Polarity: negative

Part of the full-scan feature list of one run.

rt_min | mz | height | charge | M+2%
16.59 | 263.167 | 2.8e1 | - | -
16.59 | 1002.255 | 7.1e0 | - | -
16.59 | 169.879 | 7.1e0 | - | -
16.59 | 497.344 | 6.1e0 | - | -
16.60 | 713.175 | 2.9e1 | - | -
16.60 | 1003.276 | 5.1e0 | - | -
16.62 | 808.639 | 1.0e1 | - | -
16.62 | 176.843 | 6.1e0 | - | -
16.62 | 901.670 | 3.2e1 | - | -
16.62 | 407.258 | 8.3e0 | - | -
16.63 | 485.272 | 2.3e1 | - | -
16.63 | 641.438 | 1.1e1 | - | -
16.64 | 102.936 | 1.7e1 | - | -
16.65 | 714.491 | 2.6e1 | - | -
16.65 | 795.598 | 1.1e1 | - | -
16.65 | 197.858 | 1.0e1 | - | -
16.66 | 481.335 | 2.4e1 | - | -
16.66 | 132.871 | 1.5e1 | - | -
16.66 | 145.926 | 1.0e1 | - | -
16.67 | 495.319 | 2.6e1 | - | -
16.67 | 162.846 | 1.8e1 | - | -
16.67 | 695.541 | 1.4e1 | - | -
16.67 | 198.868 | 1.1e1 | - | -
16.68 | 681.517 | 2.4e1 | - | -
16.68 | 114.938 | 1.4e1 | - | -
16.69 | 795.440 | 1.3e1 | - | -
16.69 | 437.339 | 1.2e1 | - | -
16.70 | 406.276 | 2.6e1 | - | -
16.70 | 118.930 | 1.0e1 | - | -
16.70 | 264.155 | 7.2e0 | - | -
16.70 | 256.108 | 5.4e0 | - | -
16.71 | 523.344 | 1.5e1 | - | -
16.71 | 195.812 | 1.0e1 | - | -
16.71 | 737.499 | 5.4e0 | - | -
16.72 | 125.931 | 1.8e1 | - | -
16.72 | 919.635 | 6.1e0 | - | -
16.73 | 509.328 | 2.5e1 | - | -
16.73 | 485.280 | 2.0e1 | - | -
16.75 | 891.505 | 5.1e0 | - | -
16.76 | 101.929 | 3.4e1 | - | -
